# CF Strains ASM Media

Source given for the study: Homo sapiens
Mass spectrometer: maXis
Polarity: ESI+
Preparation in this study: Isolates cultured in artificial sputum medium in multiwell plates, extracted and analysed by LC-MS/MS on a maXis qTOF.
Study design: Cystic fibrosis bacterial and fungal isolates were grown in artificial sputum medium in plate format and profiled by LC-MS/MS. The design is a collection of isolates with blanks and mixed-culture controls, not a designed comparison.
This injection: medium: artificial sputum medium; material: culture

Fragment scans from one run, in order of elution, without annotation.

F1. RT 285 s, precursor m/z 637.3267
strong (>30%): 301.1392 413.2657 414.2693
medium (5-30%): 102.0545 178.8750 184.0645 216.1255 229.1421 240.9970 274.9763 301.1852 302.1382 311.2133 317.1114 346.1626 413.9478 415.2740 416.8730

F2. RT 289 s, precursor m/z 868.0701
strong (>30%): 247.0477 644.0113
medium (5-30%): 168.9277 185.1720 224.1118 248.0461 249.8346 261.0747 265.0537 270.0312 272.1587 434.1477 485.0369 519.2512 636.9417 644.1511 645.0261 706.1793

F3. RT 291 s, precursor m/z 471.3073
strong (>30%): 123.1189 202.1083 247.0480 324.2169 331.1818 371.2184 471.3048
medium (5-30%): 83.0838 115.0363 145.0473 149.0145 162.0773 184.1671 332.1889 372.2212 373.2017 413.2632 424.3092

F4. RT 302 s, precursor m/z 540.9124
strong (>30%): 152.9998 210.0665 352.9472 354.9447 379.0370 381.0287
medium (5-30%): 202.9506 237.0631 248.0373 257.7609 353.9670 355.9548 380.0354 382.0372 444.9389 460.9367 538.9169 540.9056

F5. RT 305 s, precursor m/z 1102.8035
strong (>30%): 540.9190 541.9091 542.9110 560.8952 562.8923 563.9030 564.9043
medium (5-30%): 132.9933 480.9132 498.9391 562.0440 565.9050 566.0806 579.9273 580.9714 582.8943 701.1545 818.3898

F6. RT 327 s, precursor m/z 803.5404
strong (>30%): 413.2657
medium (5-30%): 169.0232 243.1681 268.0519 300.1786 301.1443 329.1384 357.3956 363.1269 409.1616 411.2495 414.2710 415.2829 433.3029 569.9457 644.0095 746.0818 754.5161

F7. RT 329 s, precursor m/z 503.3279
strong (>30%): 244.1712 260.1668
medium (5-30%): 172.0581 183.1085 184.0781 235.1238 238.9709 242.1487 259.0745 260.2116 292.9900 313.0398 319.2107 325.2089 334.2762 346.8918 392.2388 399.1429

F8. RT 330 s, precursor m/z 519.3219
strong (>30%): 260.1649
medium (5-30%): 105.0401 123.1226 162.0517 203.0984 214.0644 227.0167 261.1666 280.1194 284.9543 285.6897 290.9484 294.2058 309.2072 328.1765 328.9908 359.8993 406.0307

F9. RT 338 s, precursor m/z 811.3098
strong (>30%): 425.1355 426.1398
medium (5-30%): 409.1616 427.1354 428.1460
weak (<5%): 215.1475 269.0617 299.1428 301.1058 359.0096 373.1192 413.1795 415.8385 423.3224 426.6582 608.2247 780.4255 808.4557

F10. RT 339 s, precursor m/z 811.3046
strong (>30%): 425.1362
medium (5-30%): 409.1539 425.1875 426.1397 427.1368 428.1288
weak (<5%): 132.9863 251.8430 341.1728 345.1867 361.8476 370.9299 410.1708 429.9164 484.1307 597.0645 683.9481 693.8456

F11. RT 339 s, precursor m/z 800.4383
strong (>30%): 409.1622 410.1670
medium (5-30%): 409.2240 411.1667 413.2654 414.2687
weak (<5%): 133.0826 206.1950 219.0017 254.0181 357.2904 405.2817 411.2184 412.1674 424.2268 430.9185 502.0247 545.1127

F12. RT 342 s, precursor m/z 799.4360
strong (>30%): 409.1637 410.1654
medium (5-30%): 135.0020 158.9616 176.9712 186.0765 241.1946 318.0927 341.2060 346.1515 353.2291 409.2090 411.1654 413.2632 487.9920 499.8182 502.0160 547.4640

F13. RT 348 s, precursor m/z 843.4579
strong (>30%): 453.1881 454.1893
medium (5-30%): 223.0892 283.9317 288.1211 297.1350 318.1245 396.1299 409.2576 413.2696 454.2461 455.1913 456.2371 456.2838 496.1141 502.9784 557.1951 739.5157

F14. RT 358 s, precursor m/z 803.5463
strong (>30%): 413.2669 414.2691
medium (5-30%): 121.8937 142.9455 146.0927 153.0010 167.0315 181.0787 203.0899 355.1896 414.3396 415.2781 453.1891 483.2218 485.2690 584.9306 585.9791 712.9465

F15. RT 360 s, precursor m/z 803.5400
strong (>30%): 413.2666
medium (5-30%): 176.0627 229.1151 244.0960 255.1411 291.9903 296.6898 301.1396 302.1417 339.2444 409.1744 413.3616 414.2716 431.2036 449.2498 664.3874 711.4981 722.9813

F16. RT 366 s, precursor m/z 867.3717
strong (>30%): 453.1689 454.1739
medium (5-30%): 437.1952 455.1674
weak (<5%): 453.2799 456.1728 457.2057

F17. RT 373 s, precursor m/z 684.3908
strong (>30%): 270.1848 272.2007
medium (5-30%): 172.0735 189.0466 195.0116 270.2250 273.2041 290.0842 294.1834 373.0348 413.2714 437.1791 494.3312 501.8777 612.2908 633.4193 665.3967 682.4258

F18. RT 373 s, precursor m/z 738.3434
strong (>30%): 437.1937
medium (5-30%): 131.0380 211.0877 212.1461 218.1495 254.1385 278.1432 320.1936 321.0277 321.1845 324.1456 378.2166 415.1294 438.2701 466.1794 644.0157 696.3298 709.2089

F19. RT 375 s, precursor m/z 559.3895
strong (>30%): 272.2015 288.1961
medium (5-30%): 270.1860 273.2048 289.2018 290.2035
weak (<5%): 121.0682 150.9717 247.2021 247.7681 271.1068 272.1224 277.1760 291.1954 294.1899 309.7245 397.9597 430.1926

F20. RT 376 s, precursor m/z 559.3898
strong (>30%): 272.2008 288.1971 289.2002
medium (5-30%): 270.1842 273.2025 290.1976 300.2889 320.1836
weak (<5%): 135.0066 166.9389 185.0799 190.1414 202.1051 218.0908 256.9413 273.2686 335.2324 357.1514

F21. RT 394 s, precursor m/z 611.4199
strong (>30%): 298.2174 314.2137 413.2679
medium (5-30%): 129.1010 136.0990 147.1107 176.0441 192.1560 252.2881 299.2170 299.2582 314.2751 316.3648 320.2056 330.1165 409.0001 414.2632 418.2743

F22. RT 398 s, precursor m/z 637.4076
strong (>30%): 301.1432 413.2686 414.2683
medium (5-30%): 134.9997 164.9251 245.0596 250.1048 291.2468 302.1554 314.2188 329.8746 337.2518 359.1529 383.1307 407.0166 414.1338 446.9269 518.3907

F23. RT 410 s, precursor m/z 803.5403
strong (>30%): 413.2651 414.2702
medium (5-30%): 146.0854 151.0108 259.2246 287.1698 302.1381 336.0664 403.2435 427.0896 428.0802 441.2424 443.7346 459.2354 475.2147 550.4727 618.1732 760.9842

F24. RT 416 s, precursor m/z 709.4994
strong (>30%): 319.2254 320.2288 413.2663
medium (5-30%): 321.2199 414.2657
weak (<5%): 104.0522 128.9439 171.0152 183.1137 199.1207 301.1402 305.3532 316.1999 319.2860 371.1611 411.2384 415.2911 417.1834

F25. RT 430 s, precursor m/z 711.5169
strong (>30%): 413.2643 414.2687
medium (5-30%): 130.0887 142.9479 155.0140 250.2464 260.1762 284.1630 298.1606 301.1402 302.1441 317.2073 321.2410 322.2467 337.1973 365.1338 410.2999 415.2880

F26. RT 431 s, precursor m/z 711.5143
strong (>30%): 413.2662 414.2747
medium (5-30%): 101.0728 102.0665 267.1349 272.1782 301.1379 302.1429 317.2119 318.2116 319.2246 321.2404 322.0758 322.2499 415.2665 419.1814 455.2822 687.3629

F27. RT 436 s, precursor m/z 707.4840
strong (>30%): 317.2090 413.2670
medium (5-30%): 104.0564 133.0883 224.9012 267.7594 291.2436 296.9913 301.1444 307.8107 318.2089 321.2412 327.2481 405.2342 414.2718 415.2691 491.0754 669.4597

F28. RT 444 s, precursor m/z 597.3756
strong (>30%): 319.2250
medium (5-30%): 301.1419 320.2320 595.3800
weak (<5%): 133.0711 133.0898 144.0766 185.2314 203.0869 211.1339 247.1771 251.2346 275.0455 320.1942 337.1751 341.2059 342.2224 415.2508

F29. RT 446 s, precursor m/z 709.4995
strong (>30%): 319.2245 413.2640
medium (5-30%): 171.0025 195.1491 231.0780 277.0172 301.1443 302.1299 319.2727 320.2260 321.2369 332.0191 371.2326 413.3344 414.2697 417.1774 429.9207 707.6113

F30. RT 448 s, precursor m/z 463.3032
strong (>30%): 463.3029
medium (5-30%): 110.0699 121.1031 177.0795 185.1096 196.1055 203.1152 215.0921 216.0903 228.0871 256.0912 261.7978 286.8734 310.3056 319.2090 337.1568 377.2198 443.3074

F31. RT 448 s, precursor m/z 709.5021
strong (>30%): 319.2250 413.2628
medium (5-30%): 86.0929 135.0043 149.0192 291.2399 301.1644 313.3595 314.3561 320.2292 333.6982 376.1743 414.2227 414.2657 416.2480 418.1442 493.2932 551.7184

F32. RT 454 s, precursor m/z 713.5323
strong (>30%): 413.2657
medium (5-30%): 301.1415 323.2534 324.2612 414.2711 415.2762
weak (<5%): 151.0255 302.1383 313.2787 319.1667 413.2156 415.1985

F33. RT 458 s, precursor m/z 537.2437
strong (>30%): 199.0236 321.1288 368.1333
medium (5-30%): 121.1580 136.0505 138.0822 147.1133 150.0013 169.1010 200.0209 224.0851 238.1480 322.1363 323.1168 369.1328 443.2473 490.2465 492.2435

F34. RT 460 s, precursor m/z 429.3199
strong (>30%): 429.3194
medium (5-30%): 84.0833 89.0582 115.0598 121.1055 144.0863 149.0242 155.0141 168.0806 177.1644 193.0528 298.2740 335.1672 339.2209 355.1865 376.1978 392.2939 427.2846

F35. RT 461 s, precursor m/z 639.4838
strong (>30%): 339.2162 357.2323
medium (5-30%): 118.0406 187.1139 195.0687 298.1710 340.2522 341.1585 341.1952 343.2233 345.2351 355.2102 358.2985 375.2396 375.2962 467.2837 637.4036 639.4844

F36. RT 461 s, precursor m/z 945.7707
strong (>30%): 323.2553 345.2372 346.2417
medium (5-30%): 149.9040 179.0533 310.3024 321.2383 343.1279 343.2289 346.1295 347.2399 380.2455 486.2374 561.3607 643.4705 644.0016 865.4277 944.0027

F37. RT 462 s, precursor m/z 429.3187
strong (>30%): 429.3191
medium (5-30%): 120.0907 135.0806 136.0945 168.0814 186.1634 216.0233 229.0520 279.2352 285.1356 288.8703 312.2945 324.3311 340.2228 355.3283 367.2412 409.3381 410.3039

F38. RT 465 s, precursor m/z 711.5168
strong (>30%): 321.2385 413.2637 414.2752
medium (5-30%): 87.0436 125.0284 153.0600 201.1653 238.1510 242.2980 259.1447 300.2511 301.1543 319.2176 322.2502 413.3201 414.1016 423.9037 432.2281

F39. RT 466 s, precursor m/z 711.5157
strong (>30%): 321.2387 413.2666 414.2726
medium (5-30%): 86.0948 231.0659 279.7103 297.2413 299.7380 301.1334 319.2069 321.3066 322.2377 343.2285 349.2391 385.1801 428.2695 429.2244 456.9634

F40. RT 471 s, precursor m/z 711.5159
strong (>30%): 321.2406 413.2668
medium (5-30%): 152.1072 158.9164 179.1329 201.1341 203.1747 212.0911 231.0789 247.0583 308.1906 322.2462 340.7764 367.2256 396.3355 402.0468 414.2673 415.2765

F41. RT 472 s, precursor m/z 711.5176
strong (>30%): 321.2401 413.2664
medium (5-30%): 121.1010 262.1486 284.1663 291.1892 301.1384 307.2668 313.2717 322.2386 323.2561 352.2622 379.2072 410.2877 413.3374 414.2671 417.5146 532.2411

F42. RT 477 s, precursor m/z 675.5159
strong (>30%): 321.2405
medium (5-30%): 123.1132 149.0218 277.1133 283.2289 300.1927 320.2201 322.2447 343.2223 377.2665 378.2700 466.3258 466.3816
weak (<5%): 255.2237 318.2099 337.2026 376.3366 467.3738

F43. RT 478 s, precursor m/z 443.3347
strong (>30%): 443.3336
medium (5-30%): 92.9683 102.0545 106.0530 118.0859 133.1010 141.0622 173.1365 184.9502 203.1130 249.1092 261.1261 292.7040 322.8183 332.2184 352.1800 368.3237 385.3167

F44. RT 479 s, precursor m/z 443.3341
strong (>30%): 443.3342
medium (5-30%): 107.0894 109.1003 123.8709 124.0834 124.1100 164.0444 171.0011 195.1659 196.8413 244.9976 252.2726 266.2685 283.1420 305.2145 340.3329 372.3521 441.2232

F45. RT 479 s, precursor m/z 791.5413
strong (>30%): 401.2685 413.2650
medium (5-30%): 170.1288 211.0937 242.2796 248.1033 266.2782 278.2164 321.2455 352.1169 402.2667 403.2898 414.2684 414.3160 415.0813 415.2746 431.1708 437.2021

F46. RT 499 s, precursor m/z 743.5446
strong (>30%): 413.2654 414.2655
medium (5-30%): 184.0709 195.0077 240.1339 261.0042 267.1580 301.1387 301.2028 315.1889 354.2133 385.2390 402.7212 409.7124 411.7589 413.8106 453.1136 487.1540

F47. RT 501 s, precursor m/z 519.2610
strong (>30%): 519.2593
medium (5-30%): 115.0746 119.0881 284.7294 286.2139 293.1122 360.1443 364.8221 516.3063
weak (<5%): 118.9775 255.1060 293.1700 312.2732 315.1850 355.1032 416.2238 435.3660 456.4153

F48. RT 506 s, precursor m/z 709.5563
strong (>30%): 353.2652 379.2816
medium (5-30%): 354.2669 379.3417 380.2856 381.2784
weak (<5%): 132.0958 243.8968 260.3007 313.3063 321.2375 322.2680 332.3809 339.6759 342.7383 349.2306 355.2697 429.2608

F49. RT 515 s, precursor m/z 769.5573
strong (>30%): 413.2675
medium (5-30%): 379.2766 380.2970 409.2934 414.2703
weak (<5%): 211.1341 255.1666 325.1998 374.3456 378.2901 385.7775 386.3204 411.3476 415.2735 431.2716 455.3062 521.3282 766.3243

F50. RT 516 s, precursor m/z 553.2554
strong (>30%): 553.2534
medium (5-30%): 123.0801 128.9846 133.0667 137.1364 188.1077 213.0651 217.0442 231.0993 259.2281 275.2469 336.2307 353.3713 379.2814 400.2874 413.1719 419.2632 534.4358

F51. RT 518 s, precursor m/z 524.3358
strong (>30%): 288.1975 289.1994
medium (5-30%): 87.0418 105.0748 109.1004 120.0904 152.0461 164.9265 184.0728 212.2159 266.0901 350.3028 353.2780 383.3441 416.2405 436.2630 486.3954 524.3337

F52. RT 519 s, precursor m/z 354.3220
strong (>30%): 47.9403 79.0693 97.1007 116.0663 135.1189 147.0121 148.0890 159.0693 160.0765 169.1010 172.0734 184.0728 186.0903 186.1119 188.0860 195.1799 214.1256 256.1679

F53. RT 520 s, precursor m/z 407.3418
strong (>30%): 407.3395
medium (5-30%): 105.0727 106.0735 119.0990 120.0468 173.0686 182.0840 196.1000 233.0980 259.1479 279.1907 296.1559 330.0589 349.1835 355.2083 365.1793 369.1712 405.2780

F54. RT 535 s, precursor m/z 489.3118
strong (>30%): 489.3082
medium (5-30%): 54.9262 85.1163 100.1158 123.1131 150.0914 163.1137 203.0191 263.1667 267.0260 283.2556 323.0850 324.0928 333.1612 361.3300 379.1496 400.3508 410.1468

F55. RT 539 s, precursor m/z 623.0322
strong (>30%): 540.0074 558.0223 623.0316
medium (5-30%): 204.9714 247.9402 266.9174 292.9257 331.9563 373.9646 393.9683 395.9675 413.9799 455.9871 475.9939 477.9905 493.9985 541.0085 559.0287

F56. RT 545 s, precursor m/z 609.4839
strong (>30%): 327.2282
medium (5-30%): 328.2329
weak (<5%): 113.0789 156.0751 186.8992 195.1715 239.1307 268.2703 307.1833 329.2408 337.1389 345.1502 381.1551 438.3663 444.3801 464.3080 570.3498 607.3632

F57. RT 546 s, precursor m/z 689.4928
strong (>30%): 327.2305 689.5000
medium (5-30%): 109.1148 137.1400 149.0290 183.9082 184.0753 186.0765 207.2069 320.2235 378.2980 384.8175 406.3383 407.3545 409.3300 411.1579 412.2106 530.3718

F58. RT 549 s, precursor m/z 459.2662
strong (>30%): 291.0779 292.0832 347.1376 348.1403 403.2010
medium (5-30%): 98.1052 105.0299 147.1205 151.1453 165.0081 187.0975 197.0376 199.8901 223.2289 293.0843 349.1389 371.2672 404.2062

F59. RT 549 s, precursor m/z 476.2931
strong (>30%): 291.0772 347.1422 403.2038 404.2088
medium (5-30%): 139.0274 149.0412 213.0651 237.9609 291.1316 339.3140 347.1917 348.1440 379.1221 388.1823 405.2127 459.2731 460.2663 460.3379

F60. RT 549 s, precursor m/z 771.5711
strong (>30%): 413.2679
medium (5-30%): 414.2694 415.2686
weak (<5%): 169.0570 174.9514 194.9960 301.1355 301.1716 303.3731 314.2113 340.3129 379.1801 381.3041 411.2023 413.1939 415.3492 613.4674 767.5297

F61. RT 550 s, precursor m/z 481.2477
strong (>30%): 481.2467
medium (5-30%): 137.0701 187.1491 189.1067 256.2599 261.1774 276.0816 278.8432 286.1063 334.3158 382.3568 393.8739 394.3435 394.3909 425.1821 441.2808 466.3598 479.3141

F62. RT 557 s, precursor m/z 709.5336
strong (>30%): 340.3188 341.3249
medium (5-30%): 172.0372 175.1344 251.1340 277.2094 300.0860 321.2347 337.1572 341.3826 353.1845 359.1720 440.1411 520.3347 528.2591 554.8285 644.0303 707.4528

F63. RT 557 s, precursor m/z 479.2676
strong (>30%): 479.2697
medium (5-30%): 93.0719 97.1036 126.0597 137.1330 147.0457 182.1520 195.0964 201.1639 202.1086 252.9738 265.1310 267.1546 326.2383 347.3509 373.3307 408.2207 477.6924

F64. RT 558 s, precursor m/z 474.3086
strong (>30%): 401.2195
medium (5-30%): 85.0631 106.0735 123.0492 123.1197 132.0984 135.0714 163.1137 192.0018 245.2247 266.8914 345.1572 346.1687 357.2944 402.2213 457.2898 471.3247 472.4066

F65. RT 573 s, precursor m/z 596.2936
strong (>30%): 596.2900
medium (5-30%): 93.0719 107.9675 119.0903 165.0898 209.0882 261.1679 299.2943 309.9767 310.3052 413.3576 441.2191 460.3992 497.2811 498.2793 593.4965 594.4287 594.5999

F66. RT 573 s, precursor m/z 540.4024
strong (>30%): 537.3101 538.3148
medium (5-30%): 283.2855 496.4105
weak (<5%): 117.0922 175.1381 193.1107 197.0783 274.2714 282.2746 304.9921 311.2905 313.1627 337.0913 419.1572 458.9161 497.4226 510.1100

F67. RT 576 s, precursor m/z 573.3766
strong (>30%): 571.4176
medium (5-30%): 116.0125 130.0703 162.1526 175.1035 192.1860 197.0305 205.1343 242.9894 285.2491 287.1694 347.1425 347.1673 348.1769 403.2048 515.3484 516.3688 543.2588

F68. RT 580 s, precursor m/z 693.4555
strong (>30%): 505.3486 691.5126 693.4534
medium (5-30%): 154.0821 179.8972 211.0915 233.1888 367.3148 419.1974 428.8658 435.2579 437.2163 506.3440 519.3774 577.5300 689.4884 690.4917 691.6269

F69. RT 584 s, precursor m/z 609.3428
strong (>30%): 260.1677 609.3379
medium (5-30%): 117.1071 141.9346 143.0998 155.1078 186.1603 221.1130 229.1569 242.2853 261.1819 329.2356 330.2029 341.2019 490.3656 505.4195 607.3421 607.4206

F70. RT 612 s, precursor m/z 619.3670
strong (>30%): 331.9464 477.9907 540.0099 619.3696
medium (5-30%): 125.9915 199.1348 288.9412 291.9409 353.9567 393.9685 413.9772 415.9737 416.9542 455.9914 475.9855 494.0130 541.0115 558.0169

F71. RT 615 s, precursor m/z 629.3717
strong (>30%): 629.3729
medium (5-30%): 109.0962 157.1175 158.1282 195.1243 207.1159 215.1857 223.0597 233.0436 235.8835 241.1824 288.1951 403.3637 462.4321 525.1524 569.1921 574.4686 627.4318

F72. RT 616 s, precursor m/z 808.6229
strong (>30%): 219.1748 220.1780
medium (5-30%): 115.0758 117.0858 163.1136 184.0782 204.1481 233.1771 282.1628 299.7280 355.2732 415.1685 475.2888 505.3401 534.3925 545.4240 601.2353 803.5414

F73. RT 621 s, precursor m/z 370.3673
strong (>30%): 368.4226
medium (5-30%): 97.1015 120.0488 121.1053 188.0720 208.8782 237.0844 243.0657 251.2376 260.1823 285.2963 324.3298 325.3230 328.1436 330.1199 350.3206 364.1198 368.2852

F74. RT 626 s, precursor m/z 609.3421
strong (>30%): 609.3395
medium (5-30%): 95.0867 133.9716 145.1044 151.1086 155.0065 163.1467 178.1313 200.0924 246.0845 270.9760 271.2149 328.1619 478.4050 497.2615 583.5081 588.3921 607.4424
